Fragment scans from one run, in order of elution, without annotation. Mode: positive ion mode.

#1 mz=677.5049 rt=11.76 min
m/z                 relative abundance
117.0878            42
157.1183            31
175.1293            32
233.1700            58
337.1016            490
338.1036            73
365.1333            999
366.1375            170
491.3162            27
563.3725            23

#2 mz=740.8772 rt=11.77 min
m/z                 relative abundance
117.0871            541
157.1195            367
175.1299            999
187.1124            179
233.1712            701
291.2177            145
391.2312            149
505.3369            164
679.4534            181
681.4370            168

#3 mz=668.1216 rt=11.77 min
m/z                 relative abundance
117.0855            689
157.1166            506
175.1288            765
233.1726            586
389.2513            471
409.2648            536
447.2897            999
505.3374            693
621.4125            482
668.1153            935

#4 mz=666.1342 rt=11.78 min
m/z                 relative abundance
115.0706            417
117.0883            670
175.1302            999
186.1209            424
233.1710            785
389.2489            508
447.2924            632
505.3343            529
563.3730            607
621.4157            652

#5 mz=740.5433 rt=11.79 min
m/z                 relative abundance
115.0702            227
117.0865            625
157.1193            410
159.1334            214
175.1298            703
233.1704            999
234.1735            162
291.2144            287
477.3080            251
507.3096            204

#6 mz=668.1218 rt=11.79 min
m/z                 relative abundance
115.0715            415
175.1291            411
389.2500            682
409.2620            415
447.2922            569
496.3334            362
505.3304            697
563.3759            513
621.4119            449
668.1226            999

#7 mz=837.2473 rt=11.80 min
m/z                 relative abundance
87.0398             212
99.0754             259
115.0716            400
117.0879            771
157.1175            228
175.1303            999
186.1193            296
233.1726            811
291.2150            404
737.5078            211

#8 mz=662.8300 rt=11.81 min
m/z                 relative abundance
117.0869            999
157.1165            526
175.1306            936
186.1206            662
233.1719            998
389.2482            682
447.2890            931
505.3358            778
563.3768            708
621.4194            622

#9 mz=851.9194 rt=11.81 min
m/z                 relative abundance
99.0746             226
117.0867            999
133.0822            244
157.1188            761
175.1288            838
233.1717            798
291.2146            490
849.5955            262
849.9455            226
851.9089            554

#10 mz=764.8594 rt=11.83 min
m/z                 relative abundance
117.0861            725
157.1219            646
175.1298            771
186.1209            631
233.1711            999
447.2895            595
467.2998            607
505.3322            664
679.4515            660
737.4987            624

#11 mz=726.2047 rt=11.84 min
m/z                 relative abundance
115.0695            299
117.0875            760
157.1187            323
175.1303            999
233.1723            753
291.2125            395
447.2906            247
505.3419            245
563.3798            267
621.4163            298

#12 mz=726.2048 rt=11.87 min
m/z                 relative abundance
115.0709            222
117.0874            348
175.1292            757
186.1196            203
233.1712            999
291.2115            266
447.2912            268
475.3040            199
637.4063            174
679.4544            189

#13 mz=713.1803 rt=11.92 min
m/z                 relative abundance
117.0880            453
175.1296            969
197.1122            259
215.1601            373
233.1711            999
291.2165            247
389.2495            324
419.2626            218
447.2946            279
651.4279            344

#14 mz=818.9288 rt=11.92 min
m/z                 relative abundance
99.0751             252
115.0704            250
117.0861            284
157.1192            327
175.1308            559
215.1643            156
233.1717            999
291.2149            206
349.2509            197
795.5464            167

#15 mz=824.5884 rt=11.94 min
m/z                 relative abundance
117.0875            619
135.0979            209
157.1165            416
175.1298            999
233.1708            760
234.1705            289
337.0993            227
405.2466            241
821.9124            271
822.2429            452

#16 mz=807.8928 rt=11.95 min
m/z                 relative abundance
117.0869            713
157.1200            247
159.1369            231
175.1298            999
177.1081            317
186.1217            196
197.1116            204
233.1716            295
234.1743            229
409.2575            199

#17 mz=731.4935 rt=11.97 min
m/z                 relative abundance
117.0874            882
157.1201            492
175.1313            639
215.1463            452
233.1721            715
291.2171            334
446.2809            731
680.4689            394
695.4578            357
731.4937            999

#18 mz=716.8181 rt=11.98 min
m/z                 relative abundance
117.0867            409
157.1189            233
175.1271            370
233.1705            272
291.2160            233
371.2395            240
447.2885            283
482.3117            239
679.4580            234
716.8195            999

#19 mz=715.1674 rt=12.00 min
m/z                 relative abundance
115.0712            473
117.0865            850
157.1201            416
159.1312            347
175.1286            999
233.1743            866
291.2120            494
447.2892            379
505.3338            464
709.4708            390

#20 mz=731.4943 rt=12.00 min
m/z                 relative abundance
117.0850            433
157.1186            369
175.1274            444
233.1716            587
234.1729            320
388.2417            290
447.2891            532
695.4466            332
729.8397            317
731.4913            999

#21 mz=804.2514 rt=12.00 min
m/z                 relative abundance
115.0706            247
117.0868            690
157.1184            535
175.1290            999
176.1353            211
226.9482            323
233.1729            563
234.1730            223
430.9109            229
546.3691            333

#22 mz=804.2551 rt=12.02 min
m/z                 relative abundance
115.0720            294
117.0866            669
157.1191            680
175.1293            946
195.1427            230
215.1627            226
233.1706            999
239.1513            226
291.2133            390
349.2516            252

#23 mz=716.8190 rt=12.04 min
m/z                 relative abundance
115.0712            204
157.1195            299
175.1292            219
233.1681            458
395.2443            260
419.2628            263
477.3042            198
621.4098            212
679.4609            184
716.8198            999

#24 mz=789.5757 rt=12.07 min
m/z                 relative abundance
115.0708            848
117.0867            717
133.0828            233
157.1225            458
175.1284            999
215.1605            281
226.9512            188
233.1721            732
234.1752            278
445.2300            435

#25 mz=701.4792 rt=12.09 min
m/z                 relative abundance
117.0880            585
175.1268            948
186.1250            286
226.9484            506
233.1690            999
337.0990            364
362.9208            331
365.1283            287
447.2858            284
701.4726            533

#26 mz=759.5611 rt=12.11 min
m/z                 relative abundance
117.0876            809
157.1188            768
175.1297            999
215.1420            440
233.1724            780
445.2233            416
447.2908            665
563.3713            419
691.5421            402
737.5043            441

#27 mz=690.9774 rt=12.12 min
m/z                 relative abundance
115.0716            999
117.0853            594
157.1186            515
175.1297            445
177.1094            328
226.9487            604
233.1713            987
291.2126            353
371.2303            381
668.4746            330

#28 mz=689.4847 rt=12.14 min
m/z                 relative abundance
117.0877            410
186.1194            279
233.1722            452
239.2291            419
291.2190            347
313.2702            999
331.2837            315
667.4586            280
686.7948            550
687.4629            327

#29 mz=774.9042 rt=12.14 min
m/z                 relative abundance
115.0723            215
117.0869            999
157.1191            916
175.1296            700
223.1385            259
226.9502            301
233.1728            883
291.2158            369
505.3289            265
563.3740            230

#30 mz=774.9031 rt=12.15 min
m/z                 relative abundance
99.0737             151
115.0709            309
117.0883            395
157.1177            393
175.1295            999
180.1012            133
215.1413            148
215.1566            160
233.1713            553
407.2996            138

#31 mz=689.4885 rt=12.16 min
m/z                 relative abundance
115.0703            277
166.1220            275
175.1277            804
291.2206            345
297.1879            282
313.2717            934
314.2689            462
686.7982            751
687.1332            999
687.4747            716

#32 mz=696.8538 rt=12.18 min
m/z                 relative abundance
115.0733            286
117.0863            841
175.1296            999
186.1200            427
233.1732            684
291.2145            313
389.2512            269
433.2838            373
447.2919            321
621.4215            281

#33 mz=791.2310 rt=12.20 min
m/z                 relative abundance
101.0919            152
115.0721            169
117.0874            629
133.0834            268
157.1175            546
159.1378            152
175.1290            999
233.1702            675
407.2998            222
447.2867            187

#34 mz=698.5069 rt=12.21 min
m/z                 relative abundance
117.0870            513
175.1292            667
186.1214            380
233.1730            999
291.2136            352
389.2580            318
433.2787            402
447.2932            370
505.3359            352
563.3790            347

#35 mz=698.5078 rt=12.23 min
m/z                 relative abundance
115.0724            502
117.0874            995
157.1181            659
175.1296            999
233.1735            796
447.2953            574
491.3152            457
549.3589            455
665.4411            408
679.4600            396

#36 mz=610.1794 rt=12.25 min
m/z                 relative abundance
158.9573            209
200.9476            222
226.9498            381
239.0932            185
331.1953            197
337.1037            519
355.0674            999
357.0711            185
415.0444            177
610.1800            309

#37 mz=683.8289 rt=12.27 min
m/z                 relative abundance
117.0867            491
175.1293            605
186.1199            541
233.1717            608
337.1017            485
365.1318            828
366.1349            999
367.1383            459
447.2909            487
505.3328            484

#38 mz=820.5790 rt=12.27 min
m/z                 relative abundance
115.0686            235
117.0873            476
157.1169            295
175.1290            999
176.1325            246
233.1726            722
291.2085            208
679.4566            308
737.4946            232
795.5276            206

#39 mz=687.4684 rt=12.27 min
m/z                 relative abundance
117.0860            614
175.1310            699
233.1721            720
389.2472            466
447.2900            588
505.3319            615
563.3739            495
621.4120            550
679.4510            469
687.4666            999

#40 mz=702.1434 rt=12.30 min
m/z                 relative abundance
117.0862            583
157.1184            495
175.1290            482
233.1717            674
433.2717            379
447.2869            369
505.3353            373
607.4023            356
679.4567            422
702.1406            999

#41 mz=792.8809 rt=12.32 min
m/z                 relative abundance
115.0711            390
117.0876            436
157.1202            483
175.1295            999
215.1400            210
233.1732            732
291.2157            320
447.2909            253
679.4568            208
792.8753            208

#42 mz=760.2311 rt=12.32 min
m/z                 relative abundance
99.0749             339
115.0701            321
117.0871            859
157.1188            491
175.1303            999
233.1716            552
291.2163            264
349.2561            270
563.3693            336
679.4546            246

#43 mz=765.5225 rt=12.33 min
m/z                 relative abundance
117.0856            679
157.1198            705
233.1711            394
291.2168            303
380.2394            357
389.2492            265
447.2884            515
679.4545            308
737.5004            282
765.5139            999

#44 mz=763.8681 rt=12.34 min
m/z                 relative abundance
115.0704            525
117.0878            736
157.1197            788
175.1289            999
233.1728            811
244.1651            441
291.2146            432
447.2950            321
621.4166            471
679.4611            495

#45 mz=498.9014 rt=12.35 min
m/z                 relative abundance
148.0036            53
158.9637            331
158.9936            76
159.9575            57
162.9901            91
187.0917            60
204.0569            60
226.9487            999
295.1062            67
365.1346            288

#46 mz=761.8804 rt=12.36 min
m/z                 relative abundance
117.0871            942
157.1180            776
175.1299            999
215.1404            281
233.1719            688
244.1626            304
291.2138            318
445.2301            294
447.2892            329
737.5079            284

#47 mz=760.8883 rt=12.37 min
m/z                 relative abundance
115.0707            338
117.0869            724
157.1179            363
175.1306            979
186.1210            524
233.1721            999
291.2116            467
445.2267            393
447.2935            433
621.4117            398

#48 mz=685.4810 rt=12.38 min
m/z                 relative abundance
117.0865            798
175.1291            844
186.1194            592
215.1419            610
233.1714            999
389.2493            836
447.2902            639
505.3329            626
621.4147            749
679.4564            811

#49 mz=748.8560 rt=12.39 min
m/z                 relative abundance
99.0744             206
108.0854            208
115.0717            191
117.0858            456
157.1192            283
175.1303            999
186.1215            263
233.1729            574
291.2135            367
389.2443            279

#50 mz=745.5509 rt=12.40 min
m/z                 relative abundance
115.0687            235
117.0872            999
157.1174            733
175.1302            857
191.1227            225
223.1456            231
233.1716            934
291.2180            259
477.3047            222
679.4576            382

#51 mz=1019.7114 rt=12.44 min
m/z                 relative abundance
117.0872            407
157.1189            376
175.1315            234
186.1189            395
233.1729            270
1016.2214           479
1016.7373           999
1017.2380           916
1017.7519           329
1019.7053           664

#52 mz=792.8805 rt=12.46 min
m/z                 relative abundance
115.0715            357
117.0865            634
157.1189            260
173.1135            203
175.1311            999
176.1332            181
233.1719            541
283.1771            195
291.2168            271
621.4150            172

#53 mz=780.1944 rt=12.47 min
m/z                 relative abundance
117.0858            676
157.1186            612
175.1295            999
176.1331            383
215.1418            363
233.1705            934
447.2931            539
621.4128            369
737.4979            419
780.1913            902

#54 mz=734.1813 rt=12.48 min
m/z                 relative abundance
115.0696            513
117.0872            993
157.1192            557
166.1249            323
175.1284            631
176.1341            289
226.9480            342
233.1739            999
362.9240            236
430.9146            234

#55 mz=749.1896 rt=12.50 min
m/z                 relative abundance
115.0714            439
117.0865            683
157.1189            541
175.1301            962
233.1720            999
273.1842            311
405.2481            406
504.3311            380
505.3302            371
679.4602            455

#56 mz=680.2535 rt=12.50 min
m/z                 relative abundance
117.0869            27
233.1717            34
337.1026            438
338.1062            94
365.1333            999
366.1358            221
447.2905            37
505.3310            33
563.3740            40
621.4150            31

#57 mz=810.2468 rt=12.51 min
m/z                 relative abundance
99.0761             214
115.0729            332
117.0878            509
157.1187            679
175.1281            999
233.1712            845
291.2165            195
407.2922            184
621.4252            222
679.4556            213

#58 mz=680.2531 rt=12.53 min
m/z                 relative abundance
233.1735            35
337.1030            392
338.1083            107
365.1338            999
366.1375            211
495.2659            51
505.3336            42
551.3262            59
563.3804            40
607.3916            37

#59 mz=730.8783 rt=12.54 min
m/z                 relative abundance
117.0892            340
157.1155            361
175.1296            999
186.1212            270
226.9476            383
233.1731            959
259.1715            370
291.2087            328
535.3489            244
563.3797            263

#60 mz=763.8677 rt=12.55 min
m/z                 relative abundance
117.0858            999
157.1194            999
175.1283            699
186.1191            430
233.1725            737
291.2180            347
389.2506            443
447.2850            371
565.3602            332
621.4216            519

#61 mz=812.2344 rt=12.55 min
m/z                 relative abundance
99.0777             209
101.0990            216
115.0719            396
117.0864            490
157.1176            577
175.1295            999
186.1203            274
215.1440            290
233.1709            747
461.2922            214

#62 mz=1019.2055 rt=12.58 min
m/z                 relative abundance
117.0873            169
157.1172            340
175.1279            257
226.9464            187
244.1627            432
795.5477            182
1016.2258           999
1016.7310           549
1017.2487           476
1019.2020           976

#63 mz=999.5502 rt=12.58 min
m/z                 relative abundance
337.1023            999
338.1051            184
685.4283            109
686.4415            51

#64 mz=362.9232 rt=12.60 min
m/z                 relative abundance
90.9686             151
105.0277            999
106.0340            126
107.0312            52
163.0736            332
164.0708            119
213.1711            83
225.0199            68
226.9460            77
227.0332            51

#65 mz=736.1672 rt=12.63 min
m/z                 relative abundance
117.0854            635
175.1287            698
233.1727            749
447.2931            365
477.3025            398
482.3070            375
563.3810            400
593.3804            351
679.4613            421
736.1602            999

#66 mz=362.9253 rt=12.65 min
m/z                 relative abundance
90.9727             141
91.0463             58
105.0298            999
106.0307            214
158.9633            42
163.0708            266
164.0742            59
243.0928            83
244.1025            61
297.0472            43

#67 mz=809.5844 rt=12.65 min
m/z                 relative abundance
87.0377             271
99.0767             317
115.0716            315
117.0872            679
157.1187            380
175.1287            999
215.1584            186
233.1718            522
291.2129            238
317.2157            182

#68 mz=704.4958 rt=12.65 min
m/z                 relative abundance
117.0857            54
226.9458            92
294.9401            49
362.9221            70
365.1343            999
366.1377            149
430.9169            57
505.3318            53
679.4579            37
701.8091            37

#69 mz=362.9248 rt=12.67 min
m/z                 relative abundance
90.9710             108
91.0501             55
105.0295            999
106.0327            54
136.0829            48
158.9644            85
163.0718            205
164.0717            86
261.1166            45
278.1427            39

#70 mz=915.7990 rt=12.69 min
m/z                 relative abundance
99.0778             150
175.1310            156
226.9519            78
284.2556            80
309.2680            90
513.3991            105
514.3879            89
557.4144            84
595.5747            82
915.7976            999

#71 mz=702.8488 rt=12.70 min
m/z                 relative abundance
117.0861            169
175.1295            179
215.1461            192
226.9494            400
233.1731            180
291.2133            167
362.9243            177
365.1316            999
430.9096            164
447.2889            163

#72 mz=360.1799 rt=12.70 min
m/z                 relative abundance
105.0288            999
105.0587            36
106.0352            106
109.0987            38
123.0830            33
158.9592            41
163.0733            304
164.0720            46
226.9474            33
342.1854            42

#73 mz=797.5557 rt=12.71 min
m/z                 relative abundance
115.0707            505
117.0864            393
157.1193            727
175.1301            999
215.1613            251
233.1744            575
291.2128            312
447.2918            255
679.4624            375
797.5497            287

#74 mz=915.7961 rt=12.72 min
m/z                 relative abundance
157.1200            132
206.1374            75
233.1686            61
311.2929            77
331.2305            71
352.8986            73
430.9171            109
913.6383            99
914.1548            147
915.7983            999

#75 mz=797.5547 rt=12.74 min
m/z                 relative abundance
99.0753             251
115.0716            271
117.0862            604
157.1202            239
175.1313            999
186.1177            258
233.1763            643
291.2128            279
447.2986            292
665.4424            244

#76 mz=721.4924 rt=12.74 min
m/z                 relative abundance
157.1186            409
175.1289            605
233.1707            667
389.2558            267
447.2886            349
460.3013            346
467.3023            269
505.3311            333
665.4353            299
721.4966            999

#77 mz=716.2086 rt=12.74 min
m/z                 relative abundance
117.0885            999
157.1193            452
175.1316            663
215.1426            299
233.1731            564
234.1723            242
389.2472            314
433.2704            254
505.3275            243
563.3757            303

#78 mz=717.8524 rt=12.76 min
m/z                 relative abundance
117.0876            580
157.1186            506
175.1302            999
215.1573            238
233.1716            379
291.2137            207
447.2957            247
505.3269            218
621.4129            273
679.4549            229

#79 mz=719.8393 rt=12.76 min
m/z                 relative abundance
117.0873            999
157.1198            708
175.1310            929
233.1685            692
244.1621            385
273.1825            366
389.2509            522
402.2520            385
447.2923            534
491.3165            637

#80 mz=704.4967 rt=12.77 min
m/z                 relative abundance
117.0861            161
157.1186            81
175.1296            206
226.9502            175
233.1738            87
362.9235            78
365.1329            999
389.2548            92
447.2911            98
505.3309            76

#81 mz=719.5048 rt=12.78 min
m/z                 relative abundance
117.0869            599
157.1198            608
175.1305            999
233.1748            805
291.2125            296
447.2898            372
491.3168            395
505.3289            314
621.4147            326
665.4415            429

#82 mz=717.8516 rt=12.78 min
m/z                 relative abundance
115.0725            369
117.0894            534
157.1183            999
175.1293            946
233.1730            777
244.1623            358
291.2116            347
349.2524            430
433.2813            374
505.3302            444

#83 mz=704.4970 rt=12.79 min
m/z                 relative abundance
117.0854            137
175.1314            115
233.1702            108
291.2156            86
365.1343            999
366.1358            107
389.2502            96
505.3419            82
563.3743            85
621.4198            70

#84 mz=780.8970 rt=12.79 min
m/z                 relative abundance
117.0870            628
157.1176            607
175.1298            815
233.1729            999
291.2104            322
389.2475            296
505.3350            232
621.4251            286
679.4569            269
737.4922            302

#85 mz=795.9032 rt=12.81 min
m/z                 relative abundance
115.0715            241
117.0870            999
157.1196            484
175.1288            733
197.1144            169
215.1528            177
233.1709            738
262.1924            199
291.2113            221
505.3294            212

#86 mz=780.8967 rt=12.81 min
m/z                 relative abundance
115.0685            393
117.0862            577
157.1200            305
175.1297            999
233.1710            515
244.1606            276
291.2108            338
447.2959            222
563.3741            327
621.4090            234

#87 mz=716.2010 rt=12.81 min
m/z                 relative abundance
115.0715            252
117.0869            535
157.1206            470
175.1304            980
186.1205            338
233.1724            999
244.1676            224
433.2781            347
447.2915            353
621.4153            326

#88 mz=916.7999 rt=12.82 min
m/z                 relative abundance
133.0829            171
175.1297            122
234.1696            133
430.9129            138
478.1674            112
658.4769            112
907.6951            113
913.6539            200
914.1347            167
916.8001            999

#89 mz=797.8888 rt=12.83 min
m/z                 relative abundance
115.0720            740
117.0860            778
157.1194            915
175.1297            812
215.1592            302
233.1714            999
487.8301            297
621.4251            293
737.5080            284
795.5435            277

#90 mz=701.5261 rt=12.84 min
m/z                 relative abundance
115.0711            372
117.0878            739
175.1303            999
226.9497            586
233.1723            890
362.9267            617
389.2455            532
447.2907            406
505.3341            735
621.4178            698

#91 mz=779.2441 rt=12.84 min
m/z                 relative abundance
115.0708            433
117.0877            715
157.1192            593
175.1300            999
186.1210            354
233.1722            593
273.1831            332
291.2158            505
447.2931            386
679.4716            436

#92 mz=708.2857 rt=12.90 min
m/z                 relative abundance
233.1713            43
365.1342            999
366.1380            299
367.1431            40
438.2910            44
447.2939            46
525.3486            42
563.3718            40
706.1473            265
706.4815            319

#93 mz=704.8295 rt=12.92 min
m/z                 relative abundance
117.0873            228
157.1184            133
175.1300            158
215.1400            135
233.1723            172
365.1350            999
366.1378            121
447.2939            159
505.3331            176
621.4180            135

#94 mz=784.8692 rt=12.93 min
m/z                 relative abundance
115.0702            503
117.0863            901
157.1188            616
175.1281            411
233.1709            615
445.2353            337
447.2958            501
525.3439            351
563.3866            356
784.8724            999

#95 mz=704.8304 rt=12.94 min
m/z                 relative abundance
117.0867            276
175.1300            184
186.1210            178
233.1735            181
273.1835            124
365.1337            999
366.1382            131
447.2926            155
505.3359            148
563.3732            129

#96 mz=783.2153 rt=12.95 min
m/z                 relative abundance
99.0758             417
115.0695            404
117.0859            773
157.1198            380
175.1310            777
233.1733            999
447.2918            505
563.3776            466
621.4108            390
679.4600            440

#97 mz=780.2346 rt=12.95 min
m/z                 relative abundance
115.0721            347
117.0877            999
157.1197            588
175.1287            774
215.1424            472
233.1720            982
291.2132            383
447.2890            321
621.4133            390
679.4586            316

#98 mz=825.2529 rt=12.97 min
m/z                 relative abundance
115.0706            298
117.0858            875
157.1185            415
175.1302            717
176.1301            264
233.1718            999
447.2787            312
755.4758            240
822.2341            261
822.5697            411

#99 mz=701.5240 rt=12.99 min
m/z                 relative abundance
117.0869            999
157.1192            799
175.1297            886
186.1224            649
233.1733            966
389.2495            525
447.2921            600
505.3303            600
563.3768            639
679.4610            501

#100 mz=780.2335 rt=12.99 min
m/z                 relative abundance
115.0705            330
117.0871            561
157.1194            356
175.1297            999
186.1203            243
233.1727            688
244.1612            205
389.2515            235
447.2933            227
737.4913            260

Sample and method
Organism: Mus musculus
Mass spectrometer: maXis
Material: feces
Strain: C57BL/6NHsd
Title: Letrozole Treated Mice Fecal Metabolome
